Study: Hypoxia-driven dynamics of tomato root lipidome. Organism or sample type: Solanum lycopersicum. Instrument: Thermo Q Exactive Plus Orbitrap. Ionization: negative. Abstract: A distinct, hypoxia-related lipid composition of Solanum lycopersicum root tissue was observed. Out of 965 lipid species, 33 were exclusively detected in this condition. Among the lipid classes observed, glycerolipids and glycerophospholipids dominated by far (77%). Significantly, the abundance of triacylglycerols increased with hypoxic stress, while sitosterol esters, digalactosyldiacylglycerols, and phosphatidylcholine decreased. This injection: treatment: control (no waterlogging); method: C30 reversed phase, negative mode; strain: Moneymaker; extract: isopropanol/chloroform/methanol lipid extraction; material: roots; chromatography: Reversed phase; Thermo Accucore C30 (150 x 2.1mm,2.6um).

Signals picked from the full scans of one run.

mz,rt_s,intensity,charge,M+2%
150.8857,52,4.0e5,-,-
118.9295,52,3.9e5,-,-
298.8875,52,3.6e5,-,-
157.0496,52,3.4e5,-,-
160.9146,52,3.1e5,-,-
254.9056,52,3.0e5,-,-
119.9457,52,2.7e5,-,-
282.1137,52,2.7e5,-,-
439.1168,52,2.7e5,-,-
111.0074,52,2.5e5,-,-
385.1144,52,2.5e5,-,-
237.0251,52,2.5e5,-,-
162.9115,52,2.4e5,-,-
384.9355,52,2.3e5,-,-
308.9164,52,2.2e5,-,-
365.1375,52,2.0e5,-,-
366.0927,52,1.6e5,-,-
131.0337,52,1.6e5,-,-
378.1117,52,1.5e5,-,-
565.1927,52,1.5e5,-,-
257.0890,52,1.5e5,-,-
319.0588,52,1.5e5,-,-
244.8768,52,1.5e5,-,-
314.8616,52,1.4e5,-,-
459.1644,52,1.4e5,-,-
242.0247,52,1.4e5,-,-
201.0762,52,1.4e5,-,-
313.1424,52,1.4e5,-,-
127.0365,52,1.2e5,-,-
371.0986,52,1.2e5,-,-
120.9263,52,1.1e5,-,-
471.1870,52,1.0e5,-,-
421.1632,52,1.0e5,-,-
475.2187,52,1.0e5,-,-
132.8666,52,9.4e4,-,-
559.2167,52,9.3e4,-,-
318.0905,52,8.9e4,-,-
313.1066,52,8.4e4,-,-
204.0509,52,8.1e4,-,-
400.9094,52,7.8e4,-,-
198.0402,52,7.7e4,-,-
283.1324,52,7.1e4,-,-
134.8639,52,6.5e4,-,-
261.1345,54,4.8e5,-,-
374.9067,54,3.4e5,-,-
129.9746,54,3.2e5,-,-
112.9802,54,3.1e5,-,-
359.0782,54,2.6e5,-,-
299.0905,54,2.6e5,-,-
403.1400,54,2.3e5,-,-
322.8932,54,2.3e5,-,-
108.9006,54,2.2e5,-,-
358.0830,54,2.0e5,-,-
332.9221,54,1.9e5,-,-
348.0540,54,1.7e5,-,-
297.1111,54,1.5e5,-,-
226.0120,54,1.5e5,-,-
431.1925,54,1.5e5,-,-
329.0874,54,1.4e5,-,-
250.0568,54,1.4e5,-,-
345.0748,54,1.3e5,-,-
186.9175,54,1.2e5,-,-
312.0951,54,1.2e5,-,-
256.9028,54,1.1e5,-,-
474.1772,54,1.0e5,-,-
301.0872,54,9.0e4,-,-
123.0187,54,8.8e4,-,-
225.0613,54,8.2e4,-,-
319.1320,54,8.0e4,-,-
416.1564,54,6.8e4,-,-
441.1137,54,6.7e4,-,-
228.9933,56,3.2e5,-,-
296.0825,56,1.3e5,-,-
137.0344,56,7.2e4,-,-
327.1217,57,4.1e5,-,-
309.1195,57,3.1e5,-,-
186.1128,57,2.1e5,-,-
342.1345,57,1.2e5,-,-
357.1067,57,1.1e5,-,-
391.1618,57,9.5e4,-,-
265.1195,57,8.7e4,-,-
167.0341,59,5.3e5,-,-
130.9430,59,4.8e5,-,-
268.0595,59,4.0e5,-,-
278.0882,59,3.8e5,-,-
214.1444,59,2.7e5,-,-
431.2289,59,2.6e5,-,-
235.0610,59,2.2e5,-,-
301.0719,59,2.2e5,-,-
112.9810,59,2.1e5,-,-
410.0754,59,2.1e5,-,-
112.9446,59,2.1e5,-,-
172.0243,59,2.0e5,-,-
239.1054,59,1.9e5,-,-
513.1192,59,1.8e5,-,-
163.0239,59,1.7e5,-,-
197.0450,59,1.6e5,-,-
189.0761,59,1.5e5,-,-
301.1197,59,1.4e5,-,-
208.0070,59,1.4e5,-,-
